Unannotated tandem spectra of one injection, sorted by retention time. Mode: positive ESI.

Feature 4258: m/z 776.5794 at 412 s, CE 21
102.0551 ... 4; 146.9820 ... 5; 184.0732 ... 100;
577.5190 ... 39; 591.5328 ... 7; 593.4534 ... 12;
666.4813 ... 4; 725.5561 ... 10; 741.4434 ... 4;
776.5890 ... 77

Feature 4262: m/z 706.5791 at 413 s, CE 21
184.0732 ... 100

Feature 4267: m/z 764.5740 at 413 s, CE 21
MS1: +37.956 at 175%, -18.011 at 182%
95.0855 ... 5; 102.1277 ... 99; 184.0733 ... 17;
203.0853 ... 12; 337.2737 ... 6; 577.5181 ... 11;
578.5228 ... 18; 579.5255 ... 100; 623.5018 ... 51;
624.5054 ... 4

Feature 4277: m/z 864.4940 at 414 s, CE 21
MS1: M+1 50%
146.9818 ... 21; 184.0733 ... 4; 523.4726 ... 13;
545.4536 ... 26; 604.5367 ... 3; 669.4451 ... 36;
725.5558 ... 3; 728.5191 ... 89; 729.5222 ... 6;
864.4951 ... 100

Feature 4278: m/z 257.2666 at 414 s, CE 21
65.0243 ... 1; 65.9409 ... 1; 195.0129 ... 1;
196.0055 ... 1; 225.9754 ... 1; 257.2669 ... 100

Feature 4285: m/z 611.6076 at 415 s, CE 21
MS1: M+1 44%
95.8743 ... 32; 102.1277 ... 62; 202.0898 ... 54;
264.2683 ... 35; 323.9594 ... 29; 355.0704 ... 100;
356.0712 ... 96; 449.1046 ... 29; 492.4795 ... 70;
522.2024 ... 30

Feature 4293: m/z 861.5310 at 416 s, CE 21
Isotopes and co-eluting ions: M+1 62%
146.9822 ... 2; 207.9985 ... 3; 283.0193 ... 9;
542.4907 ... 36; 603.5339 ... 24; 666.4832 ... 68;
667.4879 ... 3; 725.5563 ... 100; 726.5629 ... 4;
861.5362 ... 89

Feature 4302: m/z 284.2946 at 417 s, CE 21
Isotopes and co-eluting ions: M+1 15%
284.0563 ... 1; 284.2947 ... 100

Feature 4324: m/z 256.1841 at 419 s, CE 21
88.0756 ... 2; 194.0092 ... 7; 256.1841 ... 100

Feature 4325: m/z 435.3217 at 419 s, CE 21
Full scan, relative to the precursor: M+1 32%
79.9223 ... 4; 142.0451 ... 4; 207.1988 ... 5;
421.7137 ... 4; 435.3253 ... 100

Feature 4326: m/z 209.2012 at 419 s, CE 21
149.0233 ... 5; 167.0340 ... 1; 209.2011 ... 100

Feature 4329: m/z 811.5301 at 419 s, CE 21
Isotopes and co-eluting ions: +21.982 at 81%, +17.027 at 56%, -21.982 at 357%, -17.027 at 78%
120.9660 ... 6; 184.0734 ... 22; 207.9982 ... 64;
209.0016 ... 5; 341.3053 ... 8; 604.5355 ... 15;
626.5219 ... 19; 627.5341 ... 39; 754.5350 ... 7;
811.5284 ... 100

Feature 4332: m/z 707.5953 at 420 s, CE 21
184.0732 ... 100; 185.0769 ... 16

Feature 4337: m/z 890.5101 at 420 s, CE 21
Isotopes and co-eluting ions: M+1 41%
146.9817 ... 20; 264.2685 ... 5; 549.4879 ... 9;
571.4688 ... 33; 629.5492 ... 7; 630.5529 ... 31;
695.4614 ... 36; 754.5352 ... 82; 755.5383 ... 5;
890.5087 ... 100

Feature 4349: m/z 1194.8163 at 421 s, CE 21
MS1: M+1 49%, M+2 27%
563.2266 ... 93; 564.2305 ... 85; 619.2920 ... 58;
620.2930 ... 54; 675.3518 ... 64; 676.3560 ... 71;
729.2897 ... 49; 730.2944 ... 70; 731.4125 ... 60;
732.4194 ... 100

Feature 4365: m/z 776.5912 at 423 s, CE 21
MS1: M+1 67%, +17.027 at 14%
95.0856 ... 2; 184.0733 ... 16; 577.5182 ... 3;
591.5341 ... 100; 592.5352 ... 5; 635.5003 ... 3

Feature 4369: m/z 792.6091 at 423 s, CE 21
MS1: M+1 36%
86.0963 ... 2; 184.0733 ... 100; 607.5568 ... 2;
609.4874 ... 2; 651.5313 ... 2; 733.4789 ... 2;
792.6158 ... 75

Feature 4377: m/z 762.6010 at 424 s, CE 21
184.0733 ... 39; 577.5186 ... 100; 578.5214 ... 6;
621.4838 ... 3; 762.6011 ... 32

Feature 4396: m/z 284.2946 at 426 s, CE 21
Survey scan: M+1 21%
88.0757 ... 1; 284.2946 ... 100

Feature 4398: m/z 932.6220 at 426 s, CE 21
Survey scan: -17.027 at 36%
286.9904 ... 4; 655.5652 ... 100; 656.5692 ... 7;
737.4512 ... 2; 754.5364 ... 4; 780.5516 ... 4;
796.5261 ... 3; 915.5988 ... 6

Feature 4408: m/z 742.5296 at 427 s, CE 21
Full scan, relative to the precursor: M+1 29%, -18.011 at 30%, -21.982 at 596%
146.9817 ... 6; 184.0733 ... 6; 313.2737 ... 8;
314.2770 ... 10; 315.2799 ... 5; 599.5026 ... 8;
600.5063 ... 13; 601.5096 ... 80; 683.4623 ... 6;
742.5296 ... 100

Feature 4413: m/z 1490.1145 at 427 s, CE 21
184.0732 ... 94; 198.0889 ... 2; 732.5535 ... 17;
758.5692 ... 18; 1198.7980 ... 3; 1490.1140 ... 100

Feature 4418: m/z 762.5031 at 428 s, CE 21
120.9660 ... 4; 164.0083 ... 11; 184.0732 ... 46;
185.0770 ... 7; 186.0775 ... 6; 577.5185 ... 100;
599.5013 ... 4; 621.4844 ... 29; 719.4615 ... 13;
762.5100 ... 83

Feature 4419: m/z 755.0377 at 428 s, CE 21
86.0964 ... 24; 146.9818 ... 78; 184.0734 ... 8;
439.2213 ... 3; 549.4880 ... 34; 550.4903 ... 10;
571.4694 ... 100; 572.4727 ... 37; 695.4619 ... 90;
696.4651 ... 35

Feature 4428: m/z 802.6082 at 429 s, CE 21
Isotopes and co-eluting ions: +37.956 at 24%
95.0856 ... 6; 184.0733 ... 45; 203.0852 ... 19;
413.2659 ... 26; 476.3156 ... 5; 603.5366 ... 17;
617.5495 ... 100; 618.5535 ... 5; 619.4670 ... 7;
619.5276 ... 9

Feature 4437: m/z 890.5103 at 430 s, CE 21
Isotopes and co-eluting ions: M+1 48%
146.9817 ... 17; 549.4872 ... 9; 571.4692 ... 31;
630.5526 ... 2; 631.5652 ... 6; 695.4617 ... 37;
696.4647 ... 2; 754.5353 ... 92; 755.5389 ... 5;
890.5113 ... 100

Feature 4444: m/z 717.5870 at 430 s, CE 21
184.0733 ... 80; 185.0769 ... 4; 575.5029 ... 10;
576.5065 ... 100; 577.5102 ... 4; 717.5891 ... 18

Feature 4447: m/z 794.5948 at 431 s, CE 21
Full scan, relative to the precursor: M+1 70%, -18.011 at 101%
86.0965 ... 3; 184.0733 ... 100; 605.5497 ... 17;
609.5653 ... 2; 747.4880 ... 2; 754.5354 ... 4

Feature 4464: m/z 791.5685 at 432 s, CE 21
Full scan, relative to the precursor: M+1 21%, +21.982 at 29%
95.0854 ... 3; 184.0738 ... 2; 265.2521 ... 2;
605.5496 ... 13; 606.5532 ... 100; 607.5575 ... 2;
649.5161 ... 3; 650.5220 ... 44

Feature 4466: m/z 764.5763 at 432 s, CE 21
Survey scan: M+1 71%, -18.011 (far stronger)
102.1277 ... 100; 120.9661 ... 4; 164.0084 ... 12;
184.0733 ... 47; 579.5306 ... 26; 601.5174 ... 7;
607.3912 ... 3; 623.5016 ... 34; 721.4780 ... 7;
764.5704 ... 32

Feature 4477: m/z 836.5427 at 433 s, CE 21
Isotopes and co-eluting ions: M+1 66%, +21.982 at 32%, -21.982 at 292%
120.9659 ... 3; 184.0733 ... 11; 185.0764 ... 2;
207.9982 ... 38; 262.0500 ... 4; 341.3046 ... 2;
629.5518 ... 8; 651.5334 ... 54; 749.5005 ... 13;
836.5376 ... 100

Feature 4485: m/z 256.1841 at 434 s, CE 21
88.0757 ... 1; 194.0092 ... 6; 256.1841 ... 100

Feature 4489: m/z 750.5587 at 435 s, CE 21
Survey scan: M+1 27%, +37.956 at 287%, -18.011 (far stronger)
88.1121 ... 100; 184.0734 ... 16; 185.0769 ... 5;
186.0788 ... 3; 551.3325 ... 2

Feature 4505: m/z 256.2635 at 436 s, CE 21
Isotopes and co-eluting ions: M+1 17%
194.0092 ... 4; 256.2633 ... 100

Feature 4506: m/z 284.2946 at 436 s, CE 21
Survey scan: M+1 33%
284.0562 ... 1; 284.2946 ... 100

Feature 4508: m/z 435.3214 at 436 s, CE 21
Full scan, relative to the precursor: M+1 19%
56.9356 ... 10; 60.9584 ... 14; 64.8874 ... 14;
71.9790 ... 12; 435.3260 ... 100

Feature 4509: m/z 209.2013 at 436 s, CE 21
149.0233 ... 5; 167.0338 ... 1; 209.2011 ... 100

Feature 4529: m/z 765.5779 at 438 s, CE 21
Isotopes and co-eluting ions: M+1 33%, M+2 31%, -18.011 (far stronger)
102.1277 ... 100; 103.1310 ... 14; 164.0084 ... 10;
184.0733 ... 20; 339.2895 ... 13; 580.5364 ... 7;
624.5038 ... 16; 625.5184 ... 79; 722.4845 ... 6;
765.5790 ... 36

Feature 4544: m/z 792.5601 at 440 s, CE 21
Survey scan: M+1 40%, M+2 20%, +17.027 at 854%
95.0853 ... 3; 184.0734 ... 44; 265.2526 ... 3;
605.5490 ... 9; 606.5538 ... 18; 607.5565 ... 85;
609.4856 ... 3; 651.5342 ... 98; 652.5388 ... 5;
792.5630 ... 100

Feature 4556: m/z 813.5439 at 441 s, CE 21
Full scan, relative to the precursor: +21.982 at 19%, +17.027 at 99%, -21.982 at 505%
120.9660 ... 6; 184.0733 ... 8; 207.9981 ... 62;
209.0020 ... 4; 605.5488 ... 2; 606.5530 ... 17;
628.5360 ... 17; 629.5491 ... 8; 726.5106 ... 4;
813.5438 ... 100

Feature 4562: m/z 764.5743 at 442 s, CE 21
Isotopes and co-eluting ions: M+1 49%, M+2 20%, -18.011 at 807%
102.1276 ... 100; 164.0082 ... 2; 184.0733 ... 3;
579.5281 ... 3; 623.5018 ... 4; 764.5802 ... 37

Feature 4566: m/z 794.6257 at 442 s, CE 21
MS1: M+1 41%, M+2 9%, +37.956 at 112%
86.0965 ... 3; 146.9817 ... 5; 184.0732 ... 100;
589.5179 ... 3; 611.5003 ... 8; 653.5412 ... 3;
735.4929 ... 6; 794.6373 ... 73

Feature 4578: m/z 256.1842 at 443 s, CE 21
88.0757 ... 1; 125.1072 ... 1; 194.0093 ... 7;
256.1841 ... 100

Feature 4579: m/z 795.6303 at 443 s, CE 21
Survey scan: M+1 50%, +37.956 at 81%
86.0964 ... 3; 146.9818 ... 4; 184.0732 ... 100;
185.0769 ... 10; 612.5038 ... 6; 736.4968 ... 5;
795.6387 ... 73

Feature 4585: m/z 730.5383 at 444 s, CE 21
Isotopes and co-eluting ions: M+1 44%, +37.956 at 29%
184.0733 ... 100; 589.5186 ... 40; 730.5319 ... 58

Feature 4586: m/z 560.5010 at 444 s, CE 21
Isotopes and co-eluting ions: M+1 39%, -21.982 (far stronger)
560.5004 ... 100

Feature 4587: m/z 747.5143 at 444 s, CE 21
164.0083 ... 3; 184.0732 ... 100; 185.0769 ... 13;
385.2733 ... 2; 606.4947 ... 3; 704.4700 ... 7;
747.5065 ... 14

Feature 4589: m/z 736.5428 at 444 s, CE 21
184.0732 ... 100; 185.0768 ... 26; 186.0775 ... 11;
495.2662 ... 2; 551.3283 ... 7; 607.3906 ... 10;
663.4534 ... 10

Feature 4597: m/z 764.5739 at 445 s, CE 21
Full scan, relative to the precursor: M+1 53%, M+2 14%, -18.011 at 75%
102.1277 ... 100; 103.1311 ... 27; 104.1071 ... 3;
184.0734 ... 33; 625.5189 ... 18

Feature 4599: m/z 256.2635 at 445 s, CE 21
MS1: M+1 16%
194.0092 ... 4; 256.2632 ... 100

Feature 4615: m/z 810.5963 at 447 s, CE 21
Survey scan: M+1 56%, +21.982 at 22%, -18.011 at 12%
184.0731 ... 100; 185.0769 ... 4; 810.5992 ... 87

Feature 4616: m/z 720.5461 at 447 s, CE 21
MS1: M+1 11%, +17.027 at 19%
184.0732 ... 83; 185.0769 ... 16; 186.0776 ... 6;
577.5190 ... 8; 578.5215 ... 14; 579.5250 ... 100;
720.5527 ... 60

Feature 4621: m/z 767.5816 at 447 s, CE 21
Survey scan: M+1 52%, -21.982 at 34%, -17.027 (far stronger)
86.0964 ... 3; 102.1276 ... 39; 103.1310 ... 13;
104.1068 ... 2; 184.0732 ... 92; 185.0769 ... 10;
626.5211 ... 7; 627.5341 ... 16; 767.5797 ... 100

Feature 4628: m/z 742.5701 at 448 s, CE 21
81.0699 ... 3; 164.0083 ... 3; 184.0733 ... 100;
203.0856 ... 3; 313.2737 ... 14; 341.3045 ... 3;
579.5272 ... 2; 601.5183 ... 82; 602.5223 ... 4;
742.5669 ... 56

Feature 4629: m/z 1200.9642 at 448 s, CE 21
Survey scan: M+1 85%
184.0735 ... 26; 264.2683 ... 93; 520.5085 ... 100;
537.5344 ... 12; 538.5198 ... 45; 599.4998 ... 16;
723.4936 ... 14; 782.5698 ... 33; 783.5693 ... 15;
1200.9717 ... 15

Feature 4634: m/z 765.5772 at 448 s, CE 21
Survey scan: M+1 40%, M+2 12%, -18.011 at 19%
86.0964 ... 2; 184.0733 ... 100; 185.0772 ... 3;
339.2907 ... 3; 627.5342 ... 73; 628.5366 ... 4

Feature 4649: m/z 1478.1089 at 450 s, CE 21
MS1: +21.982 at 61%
184.0732 ... 100; 718.5735 ... 11; 760.5843 ... 50;
761.5878 ... 4

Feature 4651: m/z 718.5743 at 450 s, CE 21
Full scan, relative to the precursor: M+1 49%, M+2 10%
184.0733 ... 100; 577.5187 ... 50; 718.5793 ... 73

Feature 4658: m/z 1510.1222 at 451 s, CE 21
184.0733 ... 100; 185.0770 ... 6; 603.5336 ... 2;
760.5848 ... 56; 761.5883 ... 47; 762.5912 ... 2;
766.5334 ... 4; 767.5374 ... 4

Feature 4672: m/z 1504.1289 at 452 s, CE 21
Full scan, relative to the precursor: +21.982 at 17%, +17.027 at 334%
184.0731 ... 100; 185.0769 ... 6; 760.5845 ... 48;
761.5879 ... 46; 762.5901 ... 2

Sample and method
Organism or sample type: Homo sapiens; human cytomegalovirus
Instrument: Thermo Orbitrap Exploris 240
Preparation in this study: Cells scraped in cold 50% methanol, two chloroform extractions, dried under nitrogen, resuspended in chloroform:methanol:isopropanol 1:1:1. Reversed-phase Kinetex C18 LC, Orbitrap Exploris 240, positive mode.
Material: cultured primary fibroblast cells
Strain: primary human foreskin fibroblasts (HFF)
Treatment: HCMV infection with vehicle (water)
Time: 72 hours post infection
Method: positive mode, reversed phase C18
Study: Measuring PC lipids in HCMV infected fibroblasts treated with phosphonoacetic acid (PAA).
